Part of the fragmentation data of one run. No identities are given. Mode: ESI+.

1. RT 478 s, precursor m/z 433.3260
149.0942,65
151.0717,37
163.1100,42
165.0571,38
165.0915,144
167.0709,69
179.0766,40
179.1056,118
180.0679,43
195.1020,33
205.1537,103
206.1648,35
207.1026,63
208.1055,35
209.1149,78
219.1710,61
222.1188,69
223.1245,34
235.1321,99
236.1319,48
237.1155,34
249.1487,81
251.1183,35
279.1883,64
293.2011,51
400.2826,59
415.3139,42
433.3261,1000

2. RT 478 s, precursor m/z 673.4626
184.0745,53
209.1150,291
210.1192,27
235.1311,14
261.1454,19
331.2224,26
333.2379,36
345.2010,17
347.2186,30
348.2186,13
349.2319,25
361.1943,14
362.2034,22
363.2130,64
364.2151,17
365.2285,36
367.2457,26
385.2315,73
386.2335,21
387.2452,48
389.2606,13
473.2869,20
475.3049,16
573.3774,19
655.4565,18
670.4423,22
671.4482,301
673.4633,1000

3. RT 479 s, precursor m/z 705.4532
184.0727,244
209.1149,1000
210.1184,117
263.1240,52
265.1391,49
295.1499,26
365.2280,20
703.4525,27
705.4547,37

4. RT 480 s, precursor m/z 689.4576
189.0879,342
195.0996,57
209.1142,591
221.1133,68
235.1294,133
248.1372,72
265.1402,115
275.1243,1000
276.1293,170
277.1389,97
295.1508,276
345.2011,257
346.2087,111
347.2182,164
348.2219,73
349.2328,152
365.2305,137
367.2422,171
379.2015,108
383.2364,56
394.2189,81
485.3215,95
501.3212,70
503.3320,67
571.3530,58
686.4340,128
687.4427,633
689.4591,642

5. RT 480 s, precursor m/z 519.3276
135.1192,21
148.0069,39
189.0890,42
209.1134,112
210.1136,35
223.1292,22
225.1113,30
235.1318,148
236.1342,23
253.1000,37
255.1192,21
275.1242,1000
276.0734,22
276.1291,181
277.1164,29
291.1687,41
291.1930,33
305.2016,23
345.2028,152
346.2044,51
347.2243,24
367.3155,37
447.2464,24
447.2879,61
486.2672,25
502.4369,30
516.3286,23
517.3516,79

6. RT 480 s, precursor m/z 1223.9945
209.1096,32
423.3201,1000
424.3258,311
425.3268,45
441.3301,399
442.3344,104
464.3469,92
465.3453,24
823.6568,32
824.6594,21

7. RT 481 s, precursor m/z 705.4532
184.0735,218
209.1143,1000
210.1180,107
263.1241,324
264.1281,74
265.1382,55
295.1504,24
365.2265,28
703.4462,21
705.4574,23

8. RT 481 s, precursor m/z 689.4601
189.0900,141
195.0977,30
209.1138,237
221.1154,47
235.1270,62
265.1415,53
275.1245,1000
276.1272,170
277.1344,41
295.1498,292
296.1550,38
345.2018,146
346.2057,56
347.2146,64
349.2312,50
365.2255,68
366.2281,28
367.2427,113
379.1927,27
394.2170,28
501.3185,30
503.3294,30
587.3555,33
669.4378,29
673.4650,27
686.4302,55
687.4401,272
689.4614,261

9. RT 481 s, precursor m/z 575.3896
135.1208,22
153.0896,25
191.1347,33
209.1196,52
219.1434,25
233.0965,21
235.1347,42
263.1278,96
263.2381,24
264.1267,20
265.1387,29
277.2009,28
279.1144,91
280.1100,23
281.0407,25
281.1339,1000
282.1385,149
283.1573,32
336.3090,22
377.2629,21
531.4017,48
572.3600,46
572.4014,26
573.3165,23
573.3622,40
573.3984,64
575.3895,962

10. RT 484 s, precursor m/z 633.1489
167.0530,14
209.1165,14
223.0568,23
224.0641,12
225.0439,22
225.1079,10
226.0433,10
227.0404,14
279.1974,12
285.0158,11
287.0052,16
299.0645,20
300.0687,10
301.0573,38
322.1971,10
341.1958,24
355.0711,19
356.0684,25
357.0690,60
358.0560,14
358.0725,15
359.0696,15
360.0299,13
361.0292,11
429.3311,10
612.4602,11
631.4285,19
633.1496,1000

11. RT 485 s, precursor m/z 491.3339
121.1056,87
123.0829,59
149.0214,81
184.1326,74
195.0538,71
195.0996,65
197.0784,1000
198.0843,119
199.0706,56
213.1332,69
219.1407,55
225.1059,313
226.1200,96
238.1078,52
304.2220,90
318.2446,86
362.2883,76
377.2676,110
426.2914,102
458.3274,251
459.2584,77
459.3336,192
460.3199,96
462.3054,60
488.3432,91
489.2281,66
489.2993,85
489.3454,459

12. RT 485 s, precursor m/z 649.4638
125.0942,203
151.1120,128
159.1131,119
193.0849,107
193.1222,126
195.1031,148
203.1312,193
209.1137,1000
210.1138,127
221.1151,538
228.1603,322
235.1301,772
236.1338,126
248.1321,161
265.1400,276
275.1977,156
295.1510,486
305.2075,274
307.2243,256
333.2410,163
336.2181,210
349.2341,130
353.2226,255
365.2306,267
446.3235,204
646.4603,246
647.4263,466
647.4728,483

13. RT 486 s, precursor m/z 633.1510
210.0755,10
223.0660,30
224.0655,22
225.0508,29
226.0469,17
227.0357,19
247.1273,14
279.1986,14
285.0082,20
287.0061,18
299.0601,34
300.0582,24
301.0615,34
303.0184,10
322.1876,19
323.2359,11
355.0688,23
356.0696,38
357.0687,41
358.0656,24
359.0335,14
360.0308,12
361.0275,24
612.4589,17
630.4736,10
631.4355,21
631.4762,17
633.1491,1000

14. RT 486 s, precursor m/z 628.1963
125.0988,80
167.0535,244
223.0663,805
224.0657,192
225.0441,484
267.0067,71
281.0504,108
285.0091,495
286.0118,129
287.0060,79
297.0628,82
299.0608,1000
300.0538,191
301.0598,140
303.0176,239
305.0164,87
322.1986,117
355.0685,932
356.0703,377
357.0651,228
359.0301,315
360.0184,91
361.0265,139
371.1002,101
373.0784,197
429.0900,110
612.4730,146
625.4246,98

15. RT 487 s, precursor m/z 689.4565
195.0993,116
209.1156,527
235.1313,67
265.1417,78
275.1248,1000
276.1286,139
277.1401,93
279.1227,66
295.1500,423
345.2035,180
347.2197,73
349.2383,129
365.2278,98
367.2450,100
373.2281,72
375.2503,72
381.2243,71
394.2191,105
401.2300,64
459.2717,68
485.3245,66
501.3155,282
502.3253,69
587.3561,232
588.3639,85
686.4353,148
687.4422,720
689.4589,534

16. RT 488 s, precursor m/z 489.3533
133.1060,22
135.1180,21
137.0481,22
191.1773,21
195.0511,21
195.0952,34
196.1118,22
197.0826,81
209.1134,71
225.0757,29
225.1074,135
235.0942,21
237.1414,27
285.1644,29
303.2206,29
317.2631,33
322.2236,28
331.2258,39
389.2597,34
402.7887,21
428.3433,32
456.3068,21
458.3393,58
459.3350,29
486.2748,28
486.3979,30
487.3432,63
489.3529,1000

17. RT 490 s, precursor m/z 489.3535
123.0774,14
125.0924,12
135.0474,18
135.0896,12
169.0526,21
189.1161,12
195.1004,33
196.1393,13
197.0740,55
203.1328,20
204.1317,21
204.1813,12
209.1123,132
219.1968,13
221.1090,21
225.1092,92
226.1049,13
248.1687,14
285.2285,14
315.2577,14
329.2033,13
331.2171,19
335.2394,18
389.2704,15
431.3492,16
487.3038,20
487.3362,28
489.3550,1000

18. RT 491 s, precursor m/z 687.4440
195.0991,158
209.1149,539
210.1189,88
221.1158,89
275.1244,1000
276.1295,141
293.1287,136
295.1480,211
331.2177,112
333.2278,86
345.2010,166
347.2253,92
349.2362,150
365.2262,144
379.2042,179
393.1818,86
394.2171,579
395.2187,123
463.2591,117
487.2620,94
501.3215,435
502.2793,87
502.3216,151
571.3588,107
587.3484,175
684.4437,159
685.4271,509
687.4451,833

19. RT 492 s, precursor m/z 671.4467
175.1124,30
184.0729,51
193.1222,21
209.1165,218
233.1507,19
235.1277,23
261.1458,255
265.1419,42
275.1259,29
275.1539,46
295.1523,106
331.2231,43
333.2428,52
345.2035,26
349.2343,34
361.1976,103
362.2009,21
363.2050,40
365.2262,84
367.2407,33
379.2168,29
489.3575,52
575.3847,24
655.4517,28
668.4247,23
668.4584,32
669.4375,87
671.4479,1000

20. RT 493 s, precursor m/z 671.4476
175.1117,21
184.0719,38
209.1159,119
233.1504,17
261.1477,227
265.1408,26
275.1587,32
277.1427,16
293.2473,15
295.1488,146
331.2169,29
332.2249,16
333.2304,38
347.2126,22
348.2239,18
349.2266,19
361.1953,65
362.2038,28
363.2144,24
365.2221,44
367.2420,28
379.2079,21
387.2517,27
473.2924,22
489.3511,26
668.4513,16
669.4399,62
671.4492,1000

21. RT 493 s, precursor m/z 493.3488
105.0737,34
119.0851,28
121.0629,115
135.1179,29
149.0988,45
193.1126,36
197.0823,44
209.1148,438
225.1112,1000
226.1152,140
230.1758,24
237.1135,56
255.1254,116
268.2991,29
269.2345,26
270.3116,41
305.1274,26
336.3529,40
361.1914,40
417.2545,35
458.3214,31
460.3056,26
472.3875,26
490.3641,70
491.2728,24
491.3283,52
491.3725,74
493.3453,750

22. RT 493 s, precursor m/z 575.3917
121.1026,26
163.1159,25
177.1560,25
180.1367,51
220.1388,23
234.1590,44
235.1704,26
266.1811,140
267.1884,27
275.1982,63
277.2071,30
279.1183,113
280.1549,27
281.1351,1000
282.1394,157
295.2314,21
307.2284,58
308.2242,20
348.2628,111
349.2415,49
349.2708,78
384.3657,22
434.3078,38
435.3083,26
572.4219,24
572.5035,96
573.4111,46
573.5073,64

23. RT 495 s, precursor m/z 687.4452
209.1155,628
225.1114,125
261.1463,108
275.1273,780
276.1240,117
277.1448,153
291.1173,159
293.1329,116
295.1549,165
331.2233,150
345.1983,165
347.2133,153
349.2268,135
375.1690,107
377.2141,158
379.2027,110
393.1917,173
394.2176,143
501.3119,270
502.3136,123
585.3433,148
587.3627,128
589.3526,108
669.4413,187
684.4357,173
685.4298,452
685.4840,165
687.4472,1000

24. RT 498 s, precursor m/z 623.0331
173.1195,68
193.1193,76
225.1497,38
287.9464,72
289.9437,79
290.9301,55
291.9352,69
307.2256,55
311.9520,42
331.9532,115
351.9605,103
352.9458,47
353.9540,56
371.9667,40
391.9723,38
393.9712,181
413.9753,135
415.9733,132
455.9859,211
457.9760,57
475.9964,200
477.9891,390
478.9838,59
540.0071,1000
541.0114,122
558.0179,309
621.4613,95
623.0308,820

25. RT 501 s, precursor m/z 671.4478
184.0776,12
209.1147,106
235.1288,19
239.1241,27
261.1444,41
264.1325,19
275.1245,22
295.1520,47
333.2359,36
357.2419,21
359.2148,14
361.1955,76
362.1989,13
363.2104,39
365.2297,14
367.2406,12
377.1941,15
387.2378,18
473.2856,15
487.3368,32
555.3569,13
573.3765,16
653.4319,18
654.4512,12
655.4531,13
668.4473,18
669.4423,32
671.4476,1000

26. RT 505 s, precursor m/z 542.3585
97.0979,57
101.1017,33
105.0353,26
117.0706,56
117.0968,72
119.0878,23
122.0587,42
133.1049,25
152.1095,24
238.0672,24
238.1224,717
239.0941,41
239.1197,111
249.0973,38
251.1246,65
253.1488,33
260.0484,26
260.1036,560
261.1093,99
271.2622,988
272.2240,55
272.2647,182
301.1402,24
311.2870,30
312.2966,35
539.4104,25
540.3799,39
542.3564,1000

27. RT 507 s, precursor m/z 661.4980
193.0837,24
209.1230,21
219.1365,15
221.1076,25
225.1035,15
235.1274,15
264.2664,21
275.1942,22
295.1517,22
318.2157,17
333.1860,15
333.2313,40
349.2077,39
350.1993,18
350.2317,26
351.2171,31
351.2495,22
363.2103,27
365.2281,163
366.2027,47
366.2294,39
367.2071,75
502.5017,21
658.4751,114
659.3124,20
659.3730,54
659.4797,507
661.4982,1000

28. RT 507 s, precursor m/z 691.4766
165.0896,152
184.0757,433
195.0979,565
209.1150,1000
210.1194,124
221.1150,385
222.1234,132
223.0954,240
225.1033,210
235.1280,627
237.1082,216
251.1262,416
252.1232,130
265.1410,501
275.1254,350
279.1165,212
281.1332,151
299.1170,167
311.1437,140
333.2357,189
379.2086,662
380.2171,182
381.2230,393
395.2057,165
397.2155,388
688.4707,158
689.4566,502
691.4689,344

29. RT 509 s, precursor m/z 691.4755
165.0941,134
181.0870,121
184.0742,601
195.0995,456
209.1150,1000
221.0864,146
221.1147,492
223.0969,122
225.1068,192
235.1280,436
237.1091,265
244.1055,165
251.1256,484
265.1406,673
275.1241,408
279.1161,116
281.1367,184
311.1411,127
333.2333,226
351.2114,111
379.2052,497
380.2114,169
381.2257,409
395.2012,144
397.2203,315
688.4803,118
689.4576,541
691.4781,432

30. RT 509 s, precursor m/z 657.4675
156.0625,24
209.1140,54
249.1479,22
261.1481,22
331.2200,45
333.2361,50
345.1962,36
346.1979,24
347.2113,81
348.2209,23
349.2344,59
350.2286,50
359.2278,49
360.2277,38
363.1874,36
363.2217,32
365.2299,75
366.2298,21
367.1626,23
367.2067,87
373.2471,23
445.2590,29
654.4033,28
654.4372,27
654.4649,31
655.3237,24
655.4513,387
657.4664,1000

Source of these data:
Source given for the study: animalia
Acquired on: maXis
Preparation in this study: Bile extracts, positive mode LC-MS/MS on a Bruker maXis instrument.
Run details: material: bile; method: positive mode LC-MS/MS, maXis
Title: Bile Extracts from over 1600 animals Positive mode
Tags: Bile Acids, Animals, Bile Salts
Repository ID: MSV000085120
